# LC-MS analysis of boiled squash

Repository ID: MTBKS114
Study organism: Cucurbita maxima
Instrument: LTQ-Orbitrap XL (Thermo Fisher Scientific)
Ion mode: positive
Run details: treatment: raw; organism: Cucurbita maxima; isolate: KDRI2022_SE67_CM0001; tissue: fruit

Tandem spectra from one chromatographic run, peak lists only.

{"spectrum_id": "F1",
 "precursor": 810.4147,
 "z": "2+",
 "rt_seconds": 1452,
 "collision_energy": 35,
 "masses": [1221.560,1165.483,1164.476,1065.402,788.025,737.079,736.337,722.349,680.078,665.990],
 "heights": [13,19,29,16,28,100,85,12,86,14]}

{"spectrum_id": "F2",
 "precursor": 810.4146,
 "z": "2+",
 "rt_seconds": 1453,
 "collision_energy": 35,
 "masses": [1221.482,1165.517,1164.484,788.151,737.611,736.907,736.265,680.529,679.832,666.067],
 "heights": [16,20,41,34,21,72,100,46,60,29]}

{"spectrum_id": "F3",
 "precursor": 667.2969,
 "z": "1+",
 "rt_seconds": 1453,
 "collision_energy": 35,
 "masses": [635.204,617.185,607.181,599.188,591.234,510.123,495.990,478.215,452.291,401.260],
 "heights": [100,12,3,3,4,42,6,13,17,3]}

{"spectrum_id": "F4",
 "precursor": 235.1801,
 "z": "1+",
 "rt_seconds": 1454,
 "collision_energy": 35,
 "masses": [87.062,86.052],
 "heights": [6,100]}

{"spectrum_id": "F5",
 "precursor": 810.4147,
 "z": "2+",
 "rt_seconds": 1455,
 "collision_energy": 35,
 "masses": [1165.504,1164.436,1065.388,788.087,737.497,736.582,723.071,722.291,680.014,666.111],
 "heights": [11,17,9,14,12,100,8,8,48,15]}

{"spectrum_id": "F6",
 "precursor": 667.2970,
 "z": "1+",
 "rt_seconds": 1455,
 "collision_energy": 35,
 "masses": [649.142,635.231,617.165,599.341,591.223,510.143,496.199,478.157,452.245,401.204],
 "heights": [3,100,11,3,3,42,5,13,18,4]}

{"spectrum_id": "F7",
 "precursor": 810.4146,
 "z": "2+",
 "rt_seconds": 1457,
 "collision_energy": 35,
 "masses": [1165.541,1164.486,1065.471,787.929,737.058,736.410,722.655,680.559,679.836,665.776],
 "heights": [21,34,15,15,84,100,18,43,56,14]}

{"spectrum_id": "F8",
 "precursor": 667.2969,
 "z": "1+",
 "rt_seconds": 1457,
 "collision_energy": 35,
 "masses": [649.116,635.196,617.189,599.204,575.189,510.184,496.010,478.303,452.247,401.258],
 "heights": [3,100,11,3,3,42,6,13,18,3]}

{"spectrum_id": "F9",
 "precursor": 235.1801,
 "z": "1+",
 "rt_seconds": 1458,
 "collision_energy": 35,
 "masses": [87.087,86.055],
 "heights": [6,100]}

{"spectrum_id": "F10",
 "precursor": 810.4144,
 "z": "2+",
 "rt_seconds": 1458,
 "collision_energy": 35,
 "masses": [1221.550,1165.573,1164.476,1065.546,788.138,737.046,736.382,722.632,680.571,679.793],
 "heights": [15,17,29,14,23,82,100,21,49,50]}

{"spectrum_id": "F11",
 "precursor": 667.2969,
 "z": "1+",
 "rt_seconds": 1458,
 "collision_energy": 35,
 "masses": [649.210,635.215,617.281,599.238,591.181,510.157,496.195,478.176,452.283,401.179],
 "heights": [3,100,11,2,3,41,4,13,18,3]}

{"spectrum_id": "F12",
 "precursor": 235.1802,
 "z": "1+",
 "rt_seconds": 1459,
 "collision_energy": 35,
 "masses": [87.036,86.069],
 "heights": [5,100]}

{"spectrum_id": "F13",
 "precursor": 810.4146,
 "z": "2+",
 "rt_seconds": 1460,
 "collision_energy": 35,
 "masses": [1221.472,1165.516,1164.565,787.830,737.092,736.385,722.397,680.541,679.827,666.050],
 "heights": [13,18,30,18,80,100,14,44,54,22]}

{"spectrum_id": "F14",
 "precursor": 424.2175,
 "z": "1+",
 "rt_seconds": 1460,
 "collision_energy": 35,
 "masses": [389.022,388.234,379.084,370.810,307.108,289.168,269.217,238.002,237.047,163.056],
 "heights": [100,17,3,4,13,4,3,3,7,5]}

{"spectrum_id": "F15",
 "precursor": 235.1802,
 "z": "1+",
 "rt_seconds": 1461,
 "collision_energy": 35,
 "masses": [87.051,86.015],
 "heights": [6,100]}

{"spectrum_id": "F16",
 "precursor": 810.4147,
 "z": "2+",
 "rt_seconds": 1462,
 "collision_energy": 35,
 "masses": [1221.459,1165.498,1164.455,1065.565,788.072,737.095,736.424,722.626,680.545,679.747],
 "heights": [12,14,26,11,20,60,100,16,42,41]}

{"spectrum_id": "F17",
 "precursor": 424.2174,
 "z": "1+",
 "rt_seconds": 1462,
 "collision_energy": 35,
 "masses": [406.383,388.978,388.365,379.087,371.156,306.966,288.854,269.015,238.097,237.096],
 "heights": [7,100,25,3,3,19,7,5,6,6]}

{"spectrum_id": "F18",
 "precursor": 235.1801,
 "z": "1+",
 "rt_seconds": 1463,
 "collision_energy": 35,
 "masses": [87.118,86.010],
 "heights": [5,100]}

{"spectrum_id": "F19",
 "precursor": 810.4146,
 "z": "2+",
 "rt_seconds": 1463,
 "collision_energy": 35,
 "masses": [1221.499,1165.540,1164.430,787.841,737.475,736.511,722.602,680.540,679.822,666.135],
 "heights": [10,12,23,11,18,100,14,23,37,14]}

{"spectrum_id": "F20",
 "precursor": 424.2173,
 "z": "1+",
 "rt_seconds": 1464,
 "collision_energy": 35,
 "masses": [406.865,406.037,389.114,388.468,371.085,306.922,288.923,238.040,237.051,162.917],
 "heights": [7,6,100,29,4,20,4,8,12,5]}

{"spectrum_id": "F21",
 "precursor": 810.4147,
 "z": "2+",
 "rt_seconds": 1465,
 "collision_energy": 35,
 "masses": [1165.611,1164.575,1065.485,788.082,737.518,736.570,722.390,680.548,679.808,666.092],
 "heights": [11,20,9,15,14,100,10,26,30,14]}

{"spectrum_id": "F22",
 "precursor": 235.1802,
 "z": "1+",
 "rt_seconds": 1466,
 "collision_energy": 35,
 "masses": [87.054,86.054],
 "heights": [5,100]}

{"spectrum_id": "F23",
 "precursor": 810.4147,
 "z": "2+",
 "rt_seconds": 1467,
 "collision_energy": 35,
 "masses": [1221.472,1165.510,1164.492,1065.397,788.217,737.093,736.350,680.476,679.808,666.049],
 "heights": [16,17,28,12,26,86,100,50,44,23]}

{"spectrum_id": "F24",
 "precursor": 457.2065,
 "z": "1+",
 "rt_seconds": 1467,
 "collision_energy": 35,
 "masses": [438.670,421.017,209.143,191.102,165.195,151.155,149.157],
 "heights": [2,2,100,3,10,4,3]}

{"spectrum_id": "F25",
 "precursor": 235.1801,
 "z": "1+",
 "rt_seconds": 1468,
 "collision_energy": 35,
 "masses": [87.079,86.061],
 "heights": [5,100]}

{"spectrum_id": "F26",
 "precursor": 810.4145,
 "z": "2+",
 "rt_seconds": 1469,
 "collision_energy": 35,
 "masses": [1221.487,1165.548,1164.475,788.651,737.053,736.310,722.910,680.604,679.815,666.058],
 "heights": [16,17,29,15,78,100,27,44,61,23]}

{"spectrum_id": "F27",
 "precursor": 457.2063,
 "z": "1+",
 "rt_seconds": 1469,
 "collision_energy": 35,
 "masses": [421.050,209.123,165.138,151.135,149.162],
 "heights": [2,100,10,6,5]}

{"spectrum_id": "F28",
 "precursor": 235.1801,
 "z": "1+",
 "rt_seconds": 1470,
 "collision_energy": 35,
 "masses": [87.050,86.057],
 "heights": [5,100]}

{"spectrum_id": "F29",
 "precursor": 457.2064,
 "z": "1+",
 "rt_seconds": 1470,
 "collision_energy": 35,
 "masses": [209.091,191.175,165.133,151.107,149.114],
 "heights": [100,4,10,5,3]}

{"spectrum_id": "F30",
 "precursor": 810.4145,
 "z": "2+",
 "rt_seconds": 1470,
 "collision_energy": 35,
 "masses": [1221.488,1165.512,1164.442,1065.417,793.434,788.051,736.502,722.592,679.942,665.859],
 "heights": [12,9,27,11,6,20,100,16,58,12]}

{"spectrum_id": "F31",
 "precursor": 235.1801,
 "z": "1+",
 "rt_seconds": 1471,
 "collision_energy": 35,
 "masses": [87.009,86.055],
 "heights": [5,100]}

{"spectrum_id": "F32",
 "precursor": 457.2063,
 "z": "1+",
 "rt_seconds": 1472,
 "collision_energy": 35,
 "masses": [209.107,191.226,151.082,149.181],
 "heights": [100,4,4,4]}

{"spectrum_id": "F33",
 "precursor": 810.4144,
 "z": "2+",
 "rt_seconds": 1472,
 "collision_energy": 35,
 "masses": [1221.525,1165.520,1164.492,1065.469,801.619,788.063,736.460,722.579,679.950,665.984],
 "heights": [12,7,27,11,6,16,100,12,55,17]}

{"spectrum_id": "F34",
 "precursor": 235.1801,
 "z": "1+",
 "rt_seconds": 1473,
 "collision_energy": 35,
 "masses": [87.088,86.051],
 "heights": [5,100]}

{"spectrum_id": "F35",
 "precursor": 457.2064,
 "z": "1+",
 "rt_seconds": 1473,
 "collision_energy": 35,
 "masses": [438.972,421.170,209.121,191.112,165.177,149.082],
 "heights": [7,3,100,6,10,4]}

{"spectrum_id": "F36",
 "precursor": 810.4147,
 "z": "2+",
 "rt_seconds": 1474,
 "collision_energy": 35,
 "masses": [1221.599,1164.540,1065.385,793.121,787.942,736.464,722.546,680.407,679.738,665.961],
 "heights": [10,24,11,8,19,100,17,14,40,15]}

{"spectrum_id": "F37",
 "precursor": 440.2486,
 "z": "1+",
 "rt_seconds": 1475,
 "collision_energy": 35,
 "masses": [404.755,294.871,276.894,273.092,259.069,243.255,240.940,225.117,217.004,162.903],
 "heights": [5,100,13,8,40,10,8,6,6,13]}

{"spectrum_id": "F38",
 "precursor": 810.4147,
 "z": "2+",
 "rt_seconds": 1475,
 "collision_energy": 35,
 "masses": [1221.500,1165.495,1164.501,1065.385,793.308,788.074,736.465,722.469,679.913,666.002],
 "heights": [11,7,23,9,9,16,100,14,51,15]}

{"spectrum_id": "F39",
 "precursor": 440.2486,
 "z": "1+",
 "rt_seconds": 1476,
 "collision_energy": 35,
 "masses": [294.866,277.083,272.968,258.896,255.167,243.043,241.130,225.174,216.975,162.983],
 "heights": [100,13,7,44,5,11,9,6,7,11]}

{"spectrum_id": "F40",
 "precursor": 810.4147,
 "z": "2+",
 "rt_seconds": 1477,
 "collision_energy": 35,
 "masses": [1221.491,1164.507,1065.434,801.605,787.797,736.482,722.487,680.419,679.795,665.936],
 "heights": [9,22,10,8,13,100,14,10,44,16]}

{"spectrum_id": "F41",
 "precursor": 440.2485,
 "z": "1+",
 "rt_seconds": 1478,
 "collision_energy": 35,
 "masses": [404.667,294.902,276.938,273.213,258.972,243.242,240.902,225.161,216.842,162.921],
 "heights": [6,100,14,6,45,10,10,6,7,14]}

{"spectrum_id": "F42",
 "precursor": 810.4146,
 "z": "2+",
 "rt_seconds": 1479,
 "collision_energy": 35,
 "masses": [1221.513,1164.515,1065.382,801.668,787.960,736.537,735.919,722.492,679.947,666.025],
 "heights": [13,28,11,7,18,100,8,15,57,16]}

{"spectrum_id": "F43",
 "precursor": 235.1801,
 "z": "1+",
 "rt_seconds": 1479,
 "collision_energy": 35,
 "masses": [87.116,86.060],
 "heights": [5,100]}

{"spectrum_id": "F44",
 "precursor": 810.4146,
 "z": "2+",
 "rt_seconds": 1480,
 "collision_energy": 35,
 "masses": [1221.562,1165.499,1164.450,1065.444,788.553,737.037,736.313,722.660,680.048,666.073],
 "heights": [15,20,28,14,13,100,86,22,84,22]}

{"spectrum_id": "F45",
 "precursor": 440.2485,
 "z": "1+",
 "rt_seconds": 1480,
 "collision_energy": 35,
 "masses": [294.866,276.895,272.973,258.977,243.030,240.989,225.099,216.931,163.043,145.050],
 "heights": [100,19,11,60,13,15,8,9,13,9]}

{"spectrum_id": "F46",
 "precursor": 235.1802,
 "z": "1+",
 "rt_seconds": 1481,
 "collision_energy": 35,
 "masses": [87.062,86.063],
 "heights": [5,100]}

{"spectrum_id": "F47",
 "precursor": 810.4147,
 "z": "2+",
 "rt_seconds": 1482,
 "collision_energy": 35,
 "masses": [1221.534,1165.497,1164.475,1065.498,788.503,737.033,736.406,680.984,680.039,666.087],
 "heights": [16,22,34,15,18,90,100,18,92,25]}

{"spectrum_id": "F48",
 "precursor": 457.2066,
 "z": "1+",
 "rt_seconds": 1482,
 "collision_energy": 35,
 "masses": [439.222,438.376,420.977,411.135,395.092,295.261,270.882,209.185,190.997,149.175],
 "heights": [29,6,10,3,6,5,3,100,17,4]}

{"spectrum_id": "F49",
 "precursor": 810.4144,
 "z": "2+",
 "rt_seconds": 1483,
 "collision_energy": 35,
 "masses": [1165.526,1164.463,788.562,787.879,737.078,736.306,722.395,681.014,680.039,666.062],
 "heights": [23,33,16,17,86,100,17,18,80,24]}

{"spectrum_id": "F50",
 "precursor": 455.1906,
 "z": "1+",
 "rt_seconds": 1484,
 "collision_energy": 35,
 "masses": [437.200,436.420,419.039,400.997,331.119,315.175,293.259,207.077,191.222,188.931],
 "heights": [54,17,20,6,7,5,100,53,55,17]}

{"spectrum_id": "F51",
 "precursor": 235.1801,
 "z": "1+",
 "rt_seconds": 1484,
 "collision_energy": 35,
 "masses": [87.089,86.063],
 "heights": [5,100]}

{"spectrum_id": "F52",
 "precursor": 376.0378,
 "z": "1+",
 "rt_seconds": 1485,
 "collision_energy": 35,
 "masses": [309.001,307.953],
 "heights": [6,100]}

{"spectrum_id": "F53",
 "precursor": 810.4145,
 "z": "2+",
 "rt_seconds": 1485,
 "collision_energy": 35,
 "masses": [1165.495,1164.445,1065.460,788.093,737.046,736.349,722.596,680.438,679.814,666.100],
 "heights": [18,30,14,22,80,100,21,32,56,21]}

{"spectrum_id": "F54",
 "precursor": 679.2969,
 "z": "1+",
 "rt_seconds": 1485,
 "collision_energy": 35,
 "masses": [647.206,643.179,629.217,611.329,603.256,522.109,507.988,490.166,464.238,401.067],
 "heights": [100,6,12,5,5,33,7,13,15,5]}

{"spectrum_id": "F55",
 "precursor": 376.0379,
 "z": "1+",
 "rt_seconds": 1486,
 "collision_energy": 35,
 "masses": [309.075,307.921],
 "heights": [7,100]}

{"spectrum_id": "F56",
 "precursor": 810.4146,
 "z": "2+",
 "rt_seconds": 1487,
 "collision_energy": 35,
 "masses": [1165.541,1164.451,1065.435,787.878,736.732,722.603,681.001,680.016,666.580,665.787],
 "heights": [11,17,9,12,100,12,8,47,8,9]}

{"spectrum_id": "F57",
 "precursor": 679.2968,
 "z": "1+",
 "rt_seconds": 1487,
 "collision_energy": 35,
 "masses": [661.177,647.158,643.153,629.121,611.178,603.127,522.117,508.040,490.134,464.188],
 "heights": [4,100,6,15,6,5,32,9,14,16]}

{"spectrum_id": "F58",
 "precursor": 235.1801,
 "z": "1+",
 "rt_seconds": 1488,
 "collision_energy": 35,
 "masses": [87.052,86.026],
 "heights": [7,100]}

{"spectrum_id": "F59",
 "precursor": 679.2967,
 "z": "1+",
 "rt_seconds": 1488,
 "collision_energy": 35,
 "masses": [648.315,647.228,643.113,629.162,611.212,523.247,522.154,508.047,490.201,464.259],
 "heights": [20,100,6,11,5,7,32,9,12,15]}

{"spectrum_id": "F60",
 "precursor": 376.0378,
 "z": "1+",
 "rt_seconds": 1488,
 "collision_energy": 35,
 "masses": [309.075,307.931],
 "heights": [7,100]}

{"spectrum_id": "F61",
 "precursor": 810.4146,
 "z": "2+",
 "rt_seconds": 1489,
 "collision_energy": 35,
 "masses": [1221.484,1165.530,1164.500,1065.429,793.196,787.837,736.455,722.526,679.987,666.006],
 "heights": [11,7,25,10,9,14,100,15,49,17]}

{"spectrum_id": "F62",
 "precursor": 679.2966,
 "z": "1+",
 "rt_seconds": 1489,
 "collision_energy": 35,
 "masses": [648.169,647.229,643.151,629.172,523.167,522.116,508.050,490.209,464.252,401.183],
 "heights": [23,100,6,11,6,31,9,12,14,5]}

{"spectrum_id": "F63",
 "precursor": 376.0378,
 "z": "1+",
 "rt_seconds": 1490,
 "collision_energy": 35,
 "masses": [308.950,307.952],
 "heights": [9,100]}

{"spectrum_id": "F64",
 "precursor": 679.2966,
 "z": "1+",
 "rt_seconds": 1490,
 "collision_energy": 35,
 "masses": [648.196,647.183,644.154,630.196,523.153,522.137,491.160,490.198,465.313,464.248],
 "heights": [100,33,8,13,26,18,13,7,12,9]}

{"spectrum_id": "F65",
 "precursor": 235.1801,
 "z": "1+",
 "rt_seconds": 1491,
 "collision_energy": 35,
 "masses": [87.147,86.034],
 "heights": [5,100]}

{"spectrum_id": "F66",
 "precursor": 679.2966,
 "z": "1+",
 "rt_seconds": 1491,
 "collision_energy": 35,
 "masses": [648.269,647.143,643.163,629.176,611.198,523.250,522.150,507.929,490.143,464.231],
 "heights": [23,100,7,12,5,7,29,9,12,14]}

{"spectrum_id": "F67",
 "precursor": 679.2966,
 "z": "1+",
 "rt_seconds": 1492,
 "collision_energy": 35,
 "masses": [648.188,647.345,644.329,630.249,523.132,522.253,491.260,490.127,465.245,464.152],
 "heights": [100,20,5,12,25,12,11,6,13,6]}

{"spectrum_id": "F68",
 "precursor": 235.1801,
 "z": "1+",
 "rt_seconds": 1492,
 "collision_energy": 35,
 "masses": [87.067,86.019],
 "heights": [6,100]}

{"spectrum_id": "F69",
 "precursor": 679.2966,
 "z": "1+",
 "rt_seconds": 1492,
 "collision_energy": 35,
 "masses": [648.301,647.173,643.147,629.203,523.141,522.166,508.007,490.138,464.193,401.125],
 "heights": [24,100,7,11,7,32,8,12,15,6]}

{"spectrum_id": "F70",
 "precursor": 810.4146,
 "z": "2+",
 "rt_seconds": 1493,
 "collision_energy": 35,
 "masses": [1221.540,1165.500,1164.464,1065.427,793.154,787.837,736.478,722.359,679.949,665.999],
 "heights": [11,8,23,11,8,12,100,10,51,16]}

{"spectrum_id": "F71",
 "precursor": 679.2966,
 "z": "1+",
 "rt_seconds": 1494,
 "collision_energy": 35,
 "masses": [660.134,648.279,647.173,643.143,629.133,523.203,522.188,508.064,490.131,464.181],
 "heights": [7,22,100,7,12,5,33,9,12,14]}

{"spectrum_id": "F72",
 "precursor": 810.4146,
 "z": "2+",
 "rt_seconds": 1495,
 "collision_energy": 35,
 "masses": [1221.545,1165.576,1164.516,1065.394,801.640,787.857,736.438,722.548,679.972,666.106],
 "heights": [11,7,26,10,6,13,100,14,52,14]}

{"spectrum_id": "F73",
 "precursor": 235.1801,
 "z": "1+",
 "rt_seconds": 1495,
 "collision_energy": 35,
 "masses": [87.109,86.058],
 "heights": [5,100]}

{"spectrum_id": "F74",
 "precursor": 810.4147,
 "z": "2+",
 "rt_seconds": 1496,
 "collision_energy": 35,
 "masses": [1221.540,1165.558,1164.528,788.071,737.466,736.544,722.592,680.600,679.794,665.830],
 "heights": [11,12,18,16,17,100,12,30,32,10]}

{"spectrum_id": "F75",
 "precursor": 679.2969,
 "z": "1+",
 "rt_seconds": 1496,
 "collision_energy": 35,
 "masses": [647.163,643.136,629.130,611.283,603.166,522.101,508.032,490.153,464.193,401.228],
 "heights": [100,7,15,6,6,33,8,13,16,5]}

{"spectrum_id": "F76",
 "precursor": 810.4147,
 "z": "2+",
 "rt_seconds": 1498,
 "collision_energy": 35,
 "masses": [1165.537,1164.555,1065.456,788.638,787.785,737.044,736.404,681.075,680.035,666.074],
 "heights": [24,35,16,17,17,92,100,16,94,25]}

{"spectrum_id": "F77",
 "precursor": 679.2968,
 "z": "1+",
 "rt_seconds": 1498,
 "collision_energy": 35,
 "masses": [661.119,647.213,643.047,629.166,611.196,603.248,522.084,508.097,490.139,464.203],
 "heights": [6,100,8,15,6,6,32,9,14,19]}

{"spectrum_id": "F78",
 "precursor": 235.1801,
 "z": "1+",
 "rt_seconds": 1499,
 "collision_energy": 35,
 "masses": [87.172,86.062],
 "heights": [6,100]}

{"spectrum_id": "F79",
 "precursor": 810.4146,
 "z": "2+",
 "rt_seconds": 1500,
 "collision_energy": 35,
 "masses": [1221.543,1165.562,1164.517,788.629,737.047,736.327,722.608,680.645,679.886,666.097],
 "heights": [17,19,36,16,86,100,24,44,58,21]}

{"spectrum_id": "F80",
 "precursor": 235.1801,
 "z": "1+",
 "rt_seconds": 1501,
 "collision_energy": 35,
 "masses": [87.025,85.999],
 "heights": [6,100]}

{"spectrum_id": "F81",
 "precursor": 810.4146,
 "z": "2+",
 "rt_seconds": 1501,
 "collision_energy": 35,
 "masses": [1165.517,1164.438,1065.471,788.545,787.845,737.502,736.554,722.586,680.517,679.763],
 "heights": [11,19,9,10,10,13,100,12,33,33]}

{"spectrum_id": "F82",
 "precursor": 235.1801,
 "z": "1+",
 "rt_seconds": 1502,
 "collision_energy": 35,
 "masses": [87.049,86.049],
 "heights": [5,100]}

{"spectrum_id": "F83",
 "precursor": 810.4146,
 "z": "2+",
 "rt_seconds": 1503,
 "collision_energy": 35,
 "masses": [1221.514,1165.521,1164.590,1065.491,788.070,737.413,736.567,680.545,679.767,665.928],
 "heights": [10,12,19,9,17,16,100,33,35,10]}

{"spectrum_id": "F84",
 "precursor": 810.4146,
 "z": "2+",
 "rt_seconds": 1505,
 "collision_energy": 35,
 "masses": [1165.582,1164.466,788.677,787.872,737.066,736.311,722.563,680.961,680.041,666.100],
 "heights": [20,36,18,15,96,100,27,16,98,26]}

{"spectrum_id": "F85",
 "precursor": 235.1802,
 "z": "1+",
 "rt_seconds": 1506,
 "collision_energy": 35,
 "masses": [87.126,86.042],
 "heights": [5,100]}

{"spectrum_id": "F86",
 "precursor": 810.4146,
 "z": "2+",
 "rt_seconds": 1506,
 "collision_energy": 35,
 "masses": [1221.539,1165.514,1164.485,1065.474,788.116,737.150,736.365,722.610,680.081,666.065],
 "heights": [13,16,29,14,25,87,100,22,87,20]}

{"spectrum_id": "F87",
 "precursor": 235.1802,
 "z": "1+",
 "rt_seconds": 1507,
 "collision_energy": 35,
 "masses": [87.065,86.050],
 "heights": [5,100]}

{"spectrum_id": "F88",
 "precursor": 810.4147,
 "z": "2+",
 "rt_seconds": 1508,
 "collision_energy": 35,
 "masses": [1221.540,1165.502,1164.522,788.094,737.493,736.562,722.398,680.531,679.781,666.189],
 "heights": [8,10,18,15,13,100,10,27,28,12]}

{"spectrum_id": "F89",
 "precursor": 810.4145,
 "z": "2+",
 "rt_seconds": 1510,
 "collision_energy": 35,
 "masses": [1221.617,1165.484,1164.454,1065.505,787.835,737.005,736.282,723.193,680.031,666.077],
 "heights": [14,18,29,17,18,88,100,14,88,20]}

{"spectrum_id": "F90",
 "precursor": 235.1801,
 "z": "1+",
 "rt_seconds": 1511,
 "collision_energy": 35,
 "masses": [87.102,86.046],
 "heights": [6,100]}

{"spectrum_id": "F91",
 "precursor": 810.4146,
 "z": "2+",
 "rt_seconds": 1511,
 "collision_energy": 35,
 "masses": [1221.551,1165.529,1164.522,788.049,737.533,736.544,722.622,680.946,680.056,666.563],
 "heights": [8,11,20,17,13,100,14,9,48,8]}

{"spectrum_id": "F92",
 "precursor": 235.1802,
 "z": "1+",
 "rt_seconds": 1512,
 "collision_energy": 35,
 "masses": [87.053,86.025],
 "heights": [6,100]}

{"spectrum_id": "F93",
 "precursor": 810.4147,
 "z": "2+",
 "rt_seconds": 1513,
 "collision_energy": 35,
 "masses": [1165.545,1164.486,1065.474,788.083,737.556,736.593,722.447,681.049,680.447,679.817],
 "heights": [13,21,9,17,12,100,9,8,15,38]}

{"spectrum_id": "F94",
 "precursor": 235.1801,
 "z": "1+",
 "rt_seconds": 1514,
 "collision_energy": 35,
 "masses": [87.047,86.059],
 "heights": [5,100]}

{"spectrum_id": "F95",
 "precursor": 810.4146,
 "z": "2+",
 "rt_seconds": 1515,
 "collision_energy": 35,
 "masses": [1165.543,1164.484,1065.424,788.081,737.034,736.397,722.354,680.560,679.828,666.145],
 "heights": [19,30,14,22,73,100,15,43,52,23]}

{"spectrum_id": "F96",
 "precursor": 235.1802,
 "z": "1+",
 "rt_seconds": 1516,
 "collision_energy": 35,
 "masses": [87.092,86.034],
 "heights": [5,100]}

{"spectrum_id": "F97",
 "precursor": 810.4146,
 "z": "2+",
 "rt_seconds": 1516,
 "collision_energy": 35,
 "masses": [1165.516,1164.471,1065.376,788.039,737.074,736.367,723.062,680.515,679.782,666.123],
 "heights": [18,26,13,24,74,100,15,47,45,22]}

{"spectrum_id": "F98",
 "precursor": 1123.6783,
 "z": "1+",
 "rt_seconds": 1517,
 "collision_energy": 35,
 "masses": [1105.651,1095.569,1065.522,1037.577,994.506,863.588],
 "heights": [25,4,100,4,7,2]}

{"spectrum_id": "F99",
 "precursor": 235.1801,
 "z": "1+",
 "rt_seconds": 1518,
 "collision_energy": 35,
 "masses": [87.102,86.029],
 "heights": [5,100]}

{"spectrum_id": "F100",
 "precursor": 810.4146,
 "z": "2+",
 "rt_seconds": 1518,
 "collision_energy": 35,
 "masses": [1221.506,1165.497,1164.547,788.055,737.023,736.389,722.580,681.036,680.009,666.128],
 "heights": [12,19,25,24,73,100,23,15,88,24]}

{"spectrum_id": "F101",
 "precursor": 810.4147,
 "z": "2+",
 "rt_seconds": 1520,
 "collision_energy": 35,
 "masses": [1221.517,1165.529,1164.476,1065.478,788.477,737.055,736.327,722.636,680.033,666.088],
 "heights": [15,23,32,15,15,79,100,22,82,26]}

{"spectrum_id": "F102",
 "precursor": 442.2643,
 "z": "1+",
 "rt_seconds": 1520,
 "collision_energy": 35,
 "masses": [424.730,295.103,292.797,276.881,262.730,258.864,241.106,216.928,163.056,145.044],
 "heights": [29,100,59,24,11,64,13,11,30,13]}

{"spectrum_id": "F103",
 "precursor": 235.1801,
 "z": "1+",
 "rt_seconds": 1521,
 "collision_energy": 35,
 "masses": [87.070,86.052],
 "heights": [6,100]}

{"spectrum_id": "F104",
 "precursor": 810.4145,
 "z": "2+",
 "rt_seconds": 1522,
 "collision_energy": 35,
 "masses": [1221.580,1165.582,1164.508,787.862,737.461,736.533,722.633,680.562,679.819,665.881],
 "heights": [9,12,18,10,16,100,13,28,35,9]}

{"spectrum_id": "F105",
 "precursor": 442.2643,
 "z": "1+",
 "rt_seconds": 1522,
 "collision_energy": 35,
 "masses": [294.921,292.892,292.247,276.878,259.098,241.068,217.056,162.942,145.105,132.909],
 "heights": [100,33,8,20,42,11,7,23,13,6]}

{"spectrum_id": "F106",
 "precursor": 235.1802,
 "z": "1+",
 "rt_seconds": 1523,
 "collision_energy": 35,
 "masses": [87.026,86.062],
 "heights": [6,100]}

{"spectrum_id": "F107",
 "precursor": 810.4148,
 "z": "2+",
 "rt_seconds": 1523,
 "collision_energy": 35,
 "masses": [1165.542,1164.490,1065.482,788.531,737.046,736.342,722.635,680.522,679.863,666.069],
 "heights": [19,34,17,18,87,100,19,41,59,28]}

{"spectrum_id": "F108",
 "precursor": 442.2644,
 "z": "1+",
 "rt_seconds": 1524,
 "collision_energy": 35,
 "masses": [294.889,292.782,277.066,259.092,241.048,222.817,216.887,163.010,145.125,132.926],
 "heights": [100,43,16,44,11,6,11,21,8,6]}

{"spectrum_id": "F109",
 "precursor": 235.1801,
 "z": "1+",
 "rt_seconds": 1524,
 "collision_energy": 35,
 "masses": [87.051,86.076],
 "heights": [5,100]}

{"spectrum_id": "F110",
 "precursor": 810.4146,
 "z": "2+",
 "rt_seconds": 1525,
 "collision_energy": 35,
 "masses": [1165.585,1164.525,787.846,737.482,736.562,722.700,680.584,679.758,666.519,665.794],
 "heights": [12,20,11,18,100,19,30,34,8,8]}

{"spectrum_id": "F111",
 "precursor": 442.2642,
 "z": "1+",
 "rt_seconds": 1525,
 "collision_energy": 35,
 "masses": [424.676,423.819,294.899,292.737,276.944,258.961,240.929,216.943,163.128,145.058],
 "heights": [35,12,100,55,22,49,13,9,16,14]}

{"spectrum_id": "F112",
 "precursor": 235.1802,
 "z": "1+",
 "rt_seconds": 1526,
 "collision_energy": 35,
 "masses": [87.094,86.066],
 "heights": [6,100]}

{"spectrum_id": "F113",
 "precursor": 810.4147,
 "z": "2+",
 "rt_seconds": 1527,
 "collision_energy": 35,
 "masses": [1221.496,1165.492,1164.510,788.037,737.057,736.326,722.474,680.547,679.778,666.114],
 "heights": [12,21,30,26,73,100,19,57,48,23]}

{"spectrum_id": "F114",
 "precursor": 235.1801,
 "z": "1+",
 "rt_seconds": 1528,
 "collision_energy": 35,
 "masses": [87.049,86.037],
 "heights": [5,100]}

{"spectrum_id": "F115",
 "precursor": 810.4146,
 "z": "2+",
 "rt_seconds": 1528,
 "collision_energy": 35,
 "masses": [1221.536,1165.547,1164.490,788.697,787.746,737.073,736.341,680.377,679.773,666.119],
 "heights": [17,20,32,17,20,98,100,38,51,27]}

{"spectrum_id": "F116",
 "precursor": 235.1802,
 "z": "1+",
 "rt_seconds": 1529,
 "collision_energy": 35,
 "masses": [87.057,86.038],
 "heights": [5,100]}

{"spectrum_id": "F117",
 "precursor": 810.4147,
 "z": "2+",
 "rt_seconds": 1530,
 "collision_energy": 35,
 "masses": [1221.555,1165.530,1164.509,1065.463,787.850,737.056,736.349,722.327,680.133,666.062],
 "heights": [13,16,31,13,15,75,100,13,76,23]}

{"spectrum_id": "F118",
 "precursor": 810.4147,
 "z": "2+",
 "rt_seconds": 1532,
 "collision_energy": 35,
 "masses": [1221.524,1165.519,1164.522,788.106,737.484,736.586,722.605,680.534,679.823,666.534],
 "heights": [10,12,19,17,11,100,14,27,32,8]}
